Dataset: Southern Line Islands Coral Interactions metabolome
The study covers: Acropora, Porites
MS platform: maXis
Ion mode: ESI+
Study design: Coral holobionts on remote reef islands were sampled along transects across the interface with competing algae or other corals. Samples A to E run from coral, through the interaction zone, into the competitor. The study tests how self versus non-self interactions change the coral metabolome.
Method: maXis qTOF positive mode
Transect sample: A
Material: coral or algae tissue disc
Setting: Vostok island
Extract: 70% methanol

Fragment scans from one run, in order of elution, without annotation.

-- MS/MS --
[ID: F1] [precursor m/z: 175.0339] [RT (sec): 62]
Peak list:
45.025: 342
117.013: 396
118.966: 288
120.996: 522
122.992: 306
134.016: 459
139.003: 873
140.011: 378
141.009: 720
148.992: 459
151.001: 306
157.014: 999
159.040: 369
175.033: 774

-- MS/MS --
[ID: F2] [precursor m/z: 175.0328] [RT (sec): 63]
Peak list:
116.973: 284
117.016: 366
120.997: 382
128.151: 382
133.982: 341
138.996: 999
140.999: 349
143.039: 325
151.006: 374
157.014: 666
160.169: 252

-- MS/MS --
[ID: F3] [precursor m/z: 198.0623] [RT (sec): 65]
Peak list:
107.026: 310
113.976: 242
117.018: 348
120.992: 598
122.990: 310
136.982: 272
138.016: 371
139.011: 553
140.018: 492
141.005: 651
157.015: 999
175.033: 515
177.057: 295
198.063: 288

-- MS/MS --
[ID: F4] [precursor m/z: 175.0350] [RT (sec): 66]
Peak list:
92.934: 172
94.932: 172
106.997: 156
107.028: 188
110.043: 172
114.129: 184
117.014: 168
120.993: 266
122.988: 188
131.044: 164
132.949: 172
134.983: 164
139.000: 999
157.018: 360

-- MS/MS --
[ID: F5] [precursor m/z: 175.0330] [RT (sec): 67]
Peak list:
94.932: 314
103.089: 321
118.973: 342
120.990: 335
134.987: 278
137.036: 442
138.979: 357
138.998: 999
139.997: 335
140.996: 314
153.001: 271
157.013: 535
164.169: 293
175.034: 678

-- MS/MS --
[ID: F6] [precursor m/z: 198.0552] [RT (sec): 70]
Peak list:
107.078: 381
110.083: 390
113.963: 372
117.014: 463
120.994: 726
138.999: 872
141.007: 545
147.023: 363
154.999: 445
157.020: 890
169.143: 409
175.035: 999
175.039: 672
193.046: 509

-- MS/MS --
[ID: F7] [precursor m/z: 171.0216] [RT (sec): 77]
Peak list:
90.934: 224
109.085: 286
116.008: 412
116.970: 664
131.008: 210
134.987: 999
136.968: 272
138.993: 286
153.008: 300

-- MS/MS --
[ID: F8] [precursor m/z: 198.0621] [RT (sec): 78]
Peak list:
86.980: 445
120.980: 554
120.995: 423
122.988: 369
134.986: 717
138.997: 912
141.010: 890
157.014: 999
158.032: 565
174.981: 380
175.028: 901
175.032: 695
176.057: 369
177.036: 597

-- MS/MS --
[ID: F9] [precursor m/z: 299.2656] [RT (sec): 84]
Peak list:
95.119: 999
106.075: 378
119.079: 475
136.103: 417
138.075: 553
166.989: 359
194.983: 475
212.999: 388
227.103: 407
238.970: 369
242.996: 456
251.001: 407
253.005: 437
261.133: 475

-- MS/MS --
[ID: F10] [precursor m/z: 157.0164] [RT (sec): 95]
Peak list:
98.130: 398
98.993: 427
106.999: 999
109.114: 456
110.123: 456
116.010: 534
116.105: 475
116.971: 310
119.958: 320
122.979: 369
125.013: 514
139.002: 388
153.008: 475
155.113: 262

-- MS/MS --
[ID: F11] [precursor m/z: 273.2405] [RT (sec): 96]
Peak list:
131.133: 393
141.002: 553
144.129: 999
155.977: 521
166.994: 383
186.084: 446
199.003: 372
211.023: 383
225.014: 606
231.010: 425
232.024: 489
235.030: 489
235.937: 446
269.971: 531

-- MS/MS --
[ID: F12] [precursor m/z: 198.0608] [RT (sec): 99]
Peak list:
98.059: 306
107.030: 322
110.135: 354
111.050: 346
117.011: 403
120.993: 999
139.001: 685
145.961: 362
148.997: 451
157.017: 516
159.027: 298
175.032: 338
176.033: 669
177.043: 749

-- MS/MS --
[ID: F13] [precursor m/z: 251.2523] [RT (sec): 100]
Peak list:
148.080: 238
155.024: 251
162.993: 238
180.982: 265
196.986: 337
198.997: 218
199.004: 628
199.984: 370
200.003: 265
208.012: 245
217.012: 999
218.016: 278
234.953: 390
235.030: 490

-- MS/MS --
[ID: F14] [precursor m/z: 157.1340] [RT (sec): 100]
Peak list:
88.987: 702
95.070: 692
97.992: 494
107.028: 428
112.999: 582
116.004: 999
116.098: 483
121.979: 351
122.999: 494
125.016: 494
128.979: 274

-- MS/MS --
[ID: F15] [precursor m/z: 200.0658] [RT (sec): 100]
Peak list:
96.972: 393
116.968: 478
120.995: 478
122.992: 999
138.997: 850
139.115: 584
141.010: 627
154.012: 521
157.028: 446
158.015: 372
165.004: 468
167.014: 383
176.033: 542
185.157: 617

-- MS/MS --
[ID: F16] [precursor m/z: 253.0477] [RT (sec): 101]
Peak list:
105.097: 240
144.996: 272
169.045: 247
180.978: 247
185.035: 285
193.031: 253
198.997: 974
201.021: 285
204.972: 278
212.994: 272
216.995: 291
217.020: 544
217.056: 278
235.032: 999

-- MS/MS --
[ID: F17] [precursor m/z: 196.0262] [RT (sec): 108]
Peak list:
85.977: 178
106.108: 200
116.949: 244
116.972: 283
122.983: 178
135.030: 105
136.971: 250
138.035: 155
138.156: 289
138.997: 999
157.017: 450
167.025: 189
173.051: 205
175.030: 178

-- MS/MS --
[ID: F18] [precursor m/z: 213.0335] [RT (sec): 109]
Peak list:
67.880: 322
106.999: 335
118.981: 308
120.994: 999
136.978: 253
146.125: 219
158.974: 315
159.020: 294
164.064: 280
174.029: 260
175.033: 315
185.027: 315
189.053: 198
194.969: 226

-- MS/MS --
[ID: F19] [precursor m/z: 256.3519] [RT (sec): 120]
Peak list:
151.969: 431
157.020: 529
158.992: 666
160.966: 411
165.992: 431
167.120: 441
177.073: 441
179.054: 392
184.015: 558
199.008: 607
201.993: 578
213.049: 588
219.002: 999
236.025: 441

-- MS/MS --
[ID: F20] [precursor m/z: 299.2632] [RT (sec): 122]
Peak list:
96.127: 525
106.071: 363
131.031: 515
136.108: 999
139.054: 434
149.148: 484
164.970: 313
221.042: 394
243.089: 515
244.025: 353
244.986: 404
246.997: 383
249.015: 343
253.017: 494

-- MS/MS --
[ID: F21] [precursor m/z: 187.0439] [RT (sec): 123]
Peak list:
94.965: 425
96.988: 504
98.993: 999
100.992: 465
116.973: 475
119.005: 376
120.991: 653
130.003: 485
130.994: 366
134.021: 554
139.009: 554
157.033: 514
174.176: 475
178.982: 406

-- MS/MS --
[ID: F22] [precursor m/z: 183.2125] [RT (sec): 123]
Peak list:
88.983: 509
97.990: 410
98.995: 839
101.984: 999
103.002: 440
115.092: 390
116.002: 390
116.017: 659
117.008: 559
121.985: 490
125.018: 440
127.011: 480
134.028: 549
154.010: 539

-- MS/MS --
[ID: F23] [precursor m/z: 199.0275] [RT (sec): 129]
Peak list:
117.117: 638
117.972: 446
120.994: 999
121.143: 393
128.149: 606
134.992: 553
139.002: 819
139.999: 446
152.008: 436
157.014: 500
175.047: 500
175.986: 457
179.969: 436
179.993: 436

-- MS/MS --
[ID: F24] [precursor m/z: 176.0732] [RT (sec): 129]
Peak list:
51.910: 400
88.982: 536
107.026: 363
119.003: 336
120.982: 463
120.986: 372
120.996: 699
122.992: 844
134.981: 463
138.998: 999
139.997: 445
157.012: 681
159.022: 418
160.023: 354

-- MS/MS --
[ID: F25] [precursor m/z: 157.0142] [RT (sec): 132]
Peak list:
98.987: 390
107.002: 554
107.993: 490
112.984: 445
113.119: 272
116.013: 445
117.021: 336
121.009: 300
125.018: 527
127.018: 427
134.028: 454
135.025: 427
143.033: 999
144.032: 463

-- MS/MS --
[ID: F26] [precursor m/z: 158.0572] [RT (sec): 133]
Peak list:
89.014: 467
106.999: 439
107.026: 784
108.031: 383
116.008: 999
116.971: 373
117.016: 971
125.016: 850
125.049: 364
128.986: 420
134.987: 364
137.024: 523
153.011: 411
156.036: 383

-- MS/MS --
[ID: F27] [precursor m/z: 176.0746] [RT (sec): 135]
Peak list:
92.936: 188
97.031: 237
117.016: 509
120.967: 183
120.987: 198
120.993: 237
122.994: 223
137.019: 198
138.981: 198
139.001: 999
141.005: 257
148.997: 188
157.015: 218
157.038: 237

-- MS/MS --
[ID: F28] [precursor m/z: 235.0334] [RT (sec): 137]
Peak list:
96.956: 395
104.991: 395
116.004: 479
122.106: 364
136.980: 354
151.011: 385
153.026: 614
171.002: 510
172.998: 448
173.172: 448
177.863: 552
198.994: 448
209.000: 999
235.034: 343

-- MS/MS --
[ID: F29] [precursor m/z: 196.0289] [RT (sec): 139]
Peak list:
106.099: 577
116.966: 375
120.994: 864
123.105: 471
130.997: 471
134.989: 500
138.974: 490
138.997: 999
139.019: 461
141.094: 365
144.096: 442
157.013: 451
175.031: 932
176.046: 365

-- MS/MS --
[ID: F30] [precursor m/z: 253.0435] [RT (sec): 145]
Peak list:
105.109: 422
139.007: 458
155.975: 431
157.068: 412
195.977: 467
196.008: 467
196.169: 403
198.999: 999
199.998: 422
200.999: 422
205.023: 449
217.011: 678
235.035: 660
237.024: 458

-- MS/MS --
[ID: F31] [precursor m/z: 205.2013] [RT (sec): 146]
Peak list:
109.093: 599
120.972: 444
122.989: 477
123.006: 433
125.018: 411
131.015: 411
139.012: 588
143.011: 466
149.012: 488
157.033: 999
164.026: 533
164.981: 466
167.017: 455
175.047: 433

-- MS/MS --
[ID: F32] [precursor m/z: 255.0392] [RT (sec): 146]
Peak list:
116.973: 439
139.015: 422
157.025: 431
157.068: 310
177.980: 388
185.989: 388
187.087: 319
196.166: 327
198.995: 999
200.984: 301
219.005: 336
235.028: 982
236.038: 388
237.026: 310

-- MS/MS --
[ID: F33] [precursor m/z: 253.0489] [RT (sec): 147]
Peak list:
113.049: 640
115.090: 510
139.005: 445
160.113: 478
167.978: 467
171.030: 467
179.097: 445
199.000: 771
200.996: 532
211.026: 456
216.971: 456
217.011: 423
235.029: 999
236.022: 467

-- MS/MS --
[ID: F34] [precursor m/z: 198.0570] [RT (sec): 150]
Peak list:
92.930: 315
106.909: 342
116.971: 670
123.052: 283
133.041: 381
135.985: 296
138.981: 270
139.000: 999
140.994: 361
151.006: 276
157.016: 703
168.133: 361
175.027: 585
177.038: 821

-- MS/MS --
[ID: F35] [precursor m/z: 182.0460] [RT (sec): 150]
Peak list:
47.959: 63
92.993: 263
98.002: 999
98.997: 400
104.008: 558
134.026: 558
134.981: 421
147.004: 284
155.039: 379
155.093: 53
159.011: 463
164.019: 494
175.026: 347

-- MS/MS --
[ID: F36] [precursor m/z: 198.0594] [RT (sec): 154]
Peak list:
85.870: 231
115.092: 183
116.002: 252
116.984: 247
120.988: 193
134.987: 279
137.017: 220
138.998: 999
141.007: 204
152.008: 269
157.015: 854
175.031: 569
176.029: 226
177.045: 269

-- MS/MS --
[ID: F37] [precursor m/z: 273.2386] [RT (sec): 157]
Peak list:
91.080: 370
135.039: 307
165.011: 236
173.185: 291
183.002: 299
191.015: 354
192.942: 299
206.980: 401
212.991: 283
217.013: 346
225.958: 417
229.982: 385
233.996: 338
235.030: 999

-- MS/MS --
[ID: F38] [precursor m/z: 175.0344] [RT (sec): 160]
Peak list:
90.004: 504
97.988: 438
107.030: 533
117.016: 552
122.006: 457
131.140: 380
134.954: 419
138.999: 999
139.999: 342
140.152: 342
153.072: 428
157.019: 733
158.025: 447
159.020: 400

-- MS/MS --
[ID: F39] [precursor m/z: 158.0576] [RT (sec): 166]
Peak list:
88.982: 528
97.991: 624
106.995: 490
107.026: 480
109.135: 336
116.008: 951
116.971: 355
125.014: 615
128.063: 528
134.025: 999
134.986: 384
136.017: 480
137.141: 355
143.027: 519

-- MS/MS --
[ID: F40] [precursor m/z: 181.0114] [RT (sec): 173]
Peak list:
88.959: 272
98.002: 999
108.027: 430
115.080: 386
118.983: 333
128.990: 359
129.971: 333
134.028: 377
138.026: 359
139.078: 280
144.020: 394
154.131: 350
158.002: 368
163.087: 350

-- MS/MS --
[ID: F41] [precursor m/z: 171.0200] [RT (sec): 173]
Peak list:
89.004: 520
91.939: 361
106.999: 369
108.000: 361
116.971: 999
117.007: 369
125.011: 428
132.949: 420
134.988: 999
135.989: 453
148.061: 378
154.994: 395
155.044: 395
157.020: 495

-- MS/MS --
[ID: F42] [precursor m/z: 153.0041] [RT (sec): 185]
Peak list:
52.448: 398
116.970: 999
134.984: 371
153.006: 398

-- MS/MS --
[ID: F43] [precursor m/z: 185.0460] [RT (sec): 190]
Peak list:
98.996: 490
100.000: 351
101.984: 389
104.995: 370
106.999: 518
117.007: 416
130.992: 398
134.023: 453
139.014: 407
142.022: 444
142.999: 435
143.030: 999
143.132: 351
175.044: 361

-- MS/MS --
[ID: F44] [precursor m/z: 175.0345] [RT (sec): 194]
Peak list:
90.930: 233
115.095: 335
116.968: 315
116.975: 267
116.982: 329
119.062: 253
120.990: 445
122.996: 287
138.965: 301
138.999: 267
141.005: 410
148.999: 226
157.017: 999
171.025: 253

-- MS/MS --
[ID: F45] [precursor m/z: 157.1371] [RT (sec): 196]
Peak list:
97.990: 433
107.005: 999
116.969: 451
134.025: 495
134.987: 416
136.982: 248
140.155: 389
149.990: 300

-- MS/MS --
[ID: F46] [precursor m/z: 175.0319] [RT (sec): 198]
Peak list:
92.928: 377
104.944: 428
114.133: 398
117.016: 418
122.989: 438
135.992: 357
137.113: 357
138.997: 520
139.995: 734
141.019: 581
157.019: 999
159.010: 367
159.027: 428
175.031: 469

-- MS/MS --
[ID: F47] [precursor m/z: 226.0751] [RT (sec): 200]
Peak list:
111.081: 387
117.014: 335
120.093: 292
120.994: 314
126.991: 343
127.008: 372
139.010: 474
141.011: 481
157.029: 999
160.961: 284
167.016: 292
175.047: 314
185.032: 350
194.983: 328

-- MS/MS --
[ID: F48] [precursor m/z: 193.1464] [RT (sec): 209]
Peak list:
122.950: 377
134.988: 999
149.968: 577
149.985: 344
153.023: 366
153.070: 400

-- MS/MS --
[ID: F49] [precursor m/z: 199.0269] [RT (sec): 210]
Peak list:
93.103: 425
104.010: 468
107.032: 967
114.991: 436
117.021: 436
121.005: 531
131.047: 457
138.175: 574
140.019: 468
153.001: 468
157.018: 999
159.023: 946
175.036: 914
177.057: 478

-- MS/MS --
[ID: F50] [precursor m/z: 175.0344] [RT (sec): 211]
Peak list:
89.982: 470
96.111: 319
106.999: 437
117.029: 369
119.127: 344
120.989: 403
122.995: 428
135.002: 294
138.999: 680
143.011: 302
157.016: 999
158.013: 386
159.023: 378
175.031: 730

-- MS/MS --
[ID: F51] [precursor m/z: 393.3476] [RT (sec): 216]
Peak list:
120.126: 302
129.144: 232
157.140: 346
188.173: 302
213.197: 276
231.007: 258
231.861: 333
255.229: 258
276.996: 270
280.979: 239
284.154: 289
344.009: 289
348.290: 251
393.350: 999

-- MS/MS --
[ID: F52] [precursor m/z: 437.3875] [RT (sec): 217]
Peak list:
136.136: 319
141.007: 403
161.024: 361
217.955: 285
220.093: 294
252.046: 285
267.020: 395
331.162: 369
331.988: 319
335.964: 294
337.933: 302
348.981: 411
395.278: 344
437.381: 999

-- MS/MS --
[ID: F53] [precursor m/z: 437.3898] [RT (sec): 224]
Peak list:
124.087: 102
136.122: 110
139.134: 91
205.211: 93
254.254: 95
255.111: 91
258.211: 97
286.269: 87
329.310: 102
345.121: 110
349.297: 97
361.000: 95
369.001: 89
437.390: 999

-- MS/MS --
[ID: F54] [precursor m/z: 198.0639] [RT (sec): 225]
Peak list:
107.031: 516
120.994: 663
135.982: 336
138.997: 696
139.017: 328
141.033: 500
149.014: 344
153.097: 319
157.015: 999
159.023: 336
175.040: 344
176.031: 459
177.042: 909
178.998: 319

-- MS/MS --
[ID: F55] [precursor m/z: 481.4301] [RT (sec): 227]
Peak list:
127.128: 86
127.143: 96
193.147: 84
205.200: 102
215.210: 84
215.996: 86
223.187: 90
256.213: 88
301.254: 80
354.263: 88
359.078: 90
406.821: 118
479.459: 82
481.434: 999

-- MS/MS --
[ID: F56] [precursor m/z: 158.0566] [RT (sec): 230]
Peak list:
95.115: 494
107.004: 585
107.029: 888
116.010: 949
116.094: 414
116.975: 444
117.014: 999
117.029: 414
119.013: 454
125.014: 565
134.021: 908
134.991: 878
135.028: 434
143.040: 646

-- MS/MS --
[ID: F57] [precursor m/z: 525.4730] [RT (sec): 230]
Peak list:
174.153: 269
229.234: 245
265.172: 275
273.245: 221
398.986: 239
407.488: 191
413.396: 269
413.424: 191
421.358: 233
434.978: 287
440.016: 257
446.970: 191
449.021: 245
525.477: 999

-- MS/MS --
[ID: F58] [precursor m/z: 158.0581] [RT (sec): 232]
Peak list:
45.907: 485
97.990: 456
106.998: 407
115.095: 456
116.003: 466
117.014: 582
117.108: 572
118.006: 388
123.116: 378
125.047: 378
134.025: 999
134.984: 427
143.036: 466
143.121: 330

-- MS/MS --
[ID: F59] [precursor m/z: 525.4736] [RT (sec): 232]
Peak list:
205.208: 108
217.001: 96
226.183: 108
273.183: 106
312.939: 98
318.662: 149
341.992: 103
394.981: 106
399.293: 96
413.425: 114
421.950: 119
425.404: 114
480.955: 106
525.475: 999

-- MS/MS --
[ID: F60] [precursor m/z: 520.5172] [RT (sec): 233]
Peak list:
133.131: 779
213.185: 779
229.243: 660
273.228: 711
290.039: 898
323.019: 711
348.933: 677
375.993: 745
382.770: 948
390.024: 762
394.131: 999
462.492: 880
495.335: 898
513.087: 677

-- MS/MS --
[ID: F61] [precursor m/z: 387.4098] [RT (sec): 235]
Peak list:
74.891: 322
116.109: 413
164.026: 438
184.194: 471
188.132: 429
205.203: 999
206.216: 347
260.085: 363
278.924: 388
289.941: 553
292.976: 380
322.265: 339
337.041: 322
357.993: 413

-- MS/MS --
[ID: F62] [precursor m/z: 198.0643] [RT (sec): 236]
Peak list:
107.030: 487
120.996: 999
122.990: 700
137.020: 307
138.012: 282
141.009: 658
145.015: 367
156.953: 410
157.021: 324
159.022: 324
165.016: 341
172.034: 333
175.037: 598
182.160: 376

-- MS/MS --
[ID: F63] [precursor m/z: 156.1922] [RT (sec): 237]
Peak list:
88.978: 396
102.994: 380
106.993: 421
115.092: 281
116.973: 999
117.014: 371
120.985: 272
125.018: 107
138.999: 503
143.124: 363

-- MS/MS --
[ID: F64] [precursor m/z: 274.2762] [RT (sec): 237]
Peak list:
78.919: 284
133.147: 343
134.993: 331
136.961: 248
162.975: 254
184.177: 313
184.197: 331
185.184: 479
186.195: 337
200.168: 349
201.030: 319
204.997: 301
248.152: 266
274.278: 999

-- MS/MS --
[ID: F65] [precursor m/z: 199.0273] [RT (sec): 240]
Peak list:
99.009: 259
104.108: 335
117.021: 623
118.987: 206
122.991: 488
125.950: 288
139.000: 999
140.000: 223
141.004: 359
157.022: 229
159.042: 223
175.034: 311
176.028: 241
177.046: 558

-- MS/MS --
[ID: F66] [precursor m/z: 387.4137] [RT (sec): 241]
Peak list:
78.912: 193
149.048: 210
178.182: 872
203.194: 219
205.201: 999
224.987: 202
228.006: 215
232.996: 215
243.195: 197
270.142: 193
284.970: 206
290.948: 202
301.022: 219
319.032: 315

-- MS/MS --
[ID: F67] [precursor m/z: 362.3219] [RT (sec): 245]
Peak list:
133.135: 575
156.191: 562
183.216: 999
188.134: 537
205.203: 862
218.096: 575
223.166: 575
269.958: 637
272.696: 575
279.992: 599
302.053: 575
322.375: 612
343.278: 562
362.317: 849

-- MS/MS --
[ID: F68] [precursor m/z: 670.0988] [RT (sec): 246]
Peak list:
136.119: 431
205.211: 463
299.185: 463
317.835: 999
324.251: 421
485.676: 515
523.200: 431
534.027: 442
549.800: 536
590.255: 568
601.498: 536
601.549: 589
625.935: 442
667.036: 431

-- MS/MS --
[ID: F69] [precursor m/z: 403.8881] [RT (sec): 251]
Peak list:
99.041: 708
122.111: 999
170.006: 981
171.142: 745
181.143: 690
224.077: 836
241.277: 708
243.012: 581
249.204: 654
273.022: 781
293.013: 672
302.008: 890
341.360: 745
353.009: 690

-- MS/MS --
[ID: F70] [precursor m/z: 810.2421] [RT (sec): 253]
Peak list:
141.118: 342
227.181: 359
391.374: 430
522.532: 999
522.763: 333
523.528: 456
524.517: 298
526.493: 412
578.055: 289
644.522: 298
650.519: 307
666.943: 403
720.753: 324
767.007: 438

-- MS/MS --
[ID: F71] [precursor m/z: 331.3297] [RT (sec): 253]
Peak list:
126.115: 681
141.068: 802
173.167: 696
176.044: 621
200.136: 742
211.032: 621
226.971: 651
243.003: 545
259.232: 772
260.198: 999
265.176: 530
271.009: 727
273.002: 666
299.130: 666

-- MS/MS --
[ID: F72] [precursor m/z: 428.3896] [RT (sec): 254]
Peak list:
102.103: 185
133.136: 185
159.138: 194
198.952: 194
312.316: 189
330.007: 194
337.049: 229
339.942: 198
361.114: 238
366.029: 211
369.009: 370
373.831: 233
425.868: 202
428.391: 999

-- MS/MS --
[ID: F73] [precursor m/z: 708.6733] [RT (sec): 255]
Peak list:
131.152: 473
326.258: 408
425.380: 999
454.441: 419
475.496: 419
477.204: 473
521.549: 483
533.242: 440
551.351: 408
605.537: 473
644.941: 559
645.659: 451
664.622: 398
693.689: 473

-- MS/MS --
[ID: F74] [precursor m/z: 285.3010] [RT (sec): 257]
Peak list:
98.033: 361
136.068: 353
136.161: 361
153.008: 411
184.167: 420
184.196: 437
185.187: 630
198.198: 403
200.015: 546
212.220: 571
226.242: 386
227.199: 369
240.266: 999
285.304: 697

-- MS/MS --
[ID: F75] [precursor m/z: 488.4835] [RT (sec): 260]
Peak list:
51.012: 250
228.193: 228
255.239: 261
257.968: 250
277.284: 217
372.839: 320
384.985: 233
404.192: 212
405.870: 271
407.002: 233
417.925: 239
429.007: 223
431.023: 201
488.477: 999

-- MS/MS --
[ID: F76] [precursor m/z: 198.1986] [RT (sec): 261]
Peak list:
96.970: 395
102.998: 443
113.980: 379
116.974: 588
117.016: 717
120.997: 749
133.934: 443
139.017: 596
157.020: 999
159.026: 741
169.143: 387
171.018: 379
175.037: 660
182.168: 387

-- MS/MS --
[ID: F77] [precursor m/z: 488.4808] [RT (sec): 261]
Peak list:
124.120: 403
241.005: 349
241.163: 341
256.205: 333
290.073: 310
315.996: 372
351.012: 302
374.971: 380
393.989: 294
403.132: 364
410.002: 349
421.869: 395
447.021: 349
488.477: 999

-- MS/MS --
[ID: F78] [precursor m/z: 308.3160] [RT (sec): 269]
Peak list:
107.982: 489
123.094: 597
140.889: 402
171.023: 467
188.118: 510
211.210: 999
223.000: 771
226.986: 608
236.224: 467
236.990: 586
238.193: 423
265.163: 445
283.162: 434
308.313: 565

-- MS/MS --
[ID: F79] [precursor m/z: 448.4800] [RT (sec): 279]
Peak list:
124.127: 908
192.216: 781
199.222: 781
209.024: 726
230.161: 999
298.019: 690
310.055: 853
314.981: 817
318.261: 835
324.968: 872
332.994: 781
377.222: 708
389.329: 708
415.024: 763

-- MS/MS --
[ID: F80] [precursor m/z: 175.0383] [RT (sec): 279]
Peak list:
99.007: 436
107.032: 414
116.968: 446
122.038: 446
127.054: 393
130.003: 414
130.110: 489
134.030: 500
139.010: 468
143.045: 468
148.997: 468
157.021: 436
158.020: 436
175.041: 999

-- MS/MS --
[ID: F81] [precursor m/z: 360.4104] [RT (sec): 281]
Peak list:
78.059: 486
109.143: 335
110.102: 329
121.145: 363
123.158: 335
144.154: 999
222.967: 376
249.180: 315
251.983: 356
271.941: 335
283.294: 397
316.987: 329
323.184: 335
330.007: 335

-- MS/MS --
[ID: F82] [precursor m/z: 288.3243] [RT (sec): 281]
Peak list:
93.107: 396
144.996: 310
150.142: 999
168.187: 388
171.184: 336
183.023: 310
186.185: 353
210.214: 379
219.020: 336
222.979: 388
243.270: 422
272.982: 413
282.021: 456
286.262: 336

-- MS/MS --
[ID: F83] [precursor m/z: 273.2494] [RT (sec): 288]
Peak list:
92.919: 500
109.139: 890
131.129: 436
162.122: 581
175.158: 454
178.231: 427
185.186: 708
189.179: 463
192.169: 472
217.023: 999
219.993: 463
235.039: 899
247.016: 463
271.295: 427

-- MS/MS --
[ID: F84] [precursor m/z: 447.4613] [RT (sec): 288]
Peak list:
198.181: 241
226.213: 236
308.364: 241
318.979: 274
323.345: 225
330.015: 258
331.394: 280
336.650: 269
338.395: 247
382.883: 225
396.965: 252
411.997: 225
413.040: 241
447.461: 999

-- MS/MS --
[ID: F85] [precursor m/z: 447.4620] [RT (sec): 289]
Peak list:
135.164: 59
211.220: 58
228.280: 58
269.295: 53
271.704: 67
298.748: 66
322.015: 59
341.181: 55
348.966: 56
357.289: 62
361.016: 56
365.299: 58
371.994: 55
447.461: 999

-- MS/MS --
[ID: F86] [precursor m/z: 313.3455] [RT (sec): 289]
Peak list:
185.186: 614
186.190: 362
198.201: 464
199.213: 393
200.215: 370
205.956: 433
224.978: 385
232.990: 370
233.984: 409
247.100: 417
252.268: 354
256.987: 354
269.321: 511
313.346: 999

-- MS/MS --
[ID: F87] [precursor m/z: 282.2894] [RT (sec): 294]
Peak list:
101.988: 340
109.108: 319
115.090: 333
131.029: 297
138.098: 355
147.964: 348
154.118: 333
155.158: 326
159.960: 311
166.161: 319
184.179: 999
212.217: 630
225.026: 297
251.993: 405

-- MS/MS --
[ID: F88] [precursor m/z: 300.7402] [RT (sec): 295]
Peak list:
112.997: 309
119.131: 275
134.993: 302
180.057: 335
194.983: 282
199.149: 342
211.194: 389
212.199: 355
233.199: 288
245.236: 282
252.731: 999
253.033: 409
257.725: 302
281.717: 282

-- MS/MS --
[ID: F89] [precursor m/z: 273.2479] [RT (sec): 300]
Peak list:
93.104: 275
105.106: 504
145.149: 247
157.160: 257
159.175: 406
175.166: 247
181.138: 257
214.195: 261
222.218: 434
226.201: 252
231.222: 243
244.230: 341
244.725: 252
252.727: 999

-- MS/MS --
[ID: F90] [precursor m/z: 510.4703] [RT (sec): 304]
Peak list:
146.163: 398
155.148: 372
249.163: 381
287.233: 364
307.362: 381
362.341: 372
405.838: 440
413.485: 423
426.777: 390
444.000: 372
450.981: 381
456.748: 415
466.986: 390
510.477: 999

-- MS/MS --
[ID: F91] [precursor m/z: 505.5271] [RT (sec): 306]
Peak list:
150.124: 71
177.139: 58
215.207: 58
233.160: 61
261.204: 58
275.722: 68
322.065: 62
341.297: 58
394.973: 96
397.695: 64
403.016: 76
415.446: 62
459.415: 62
505.525: 999
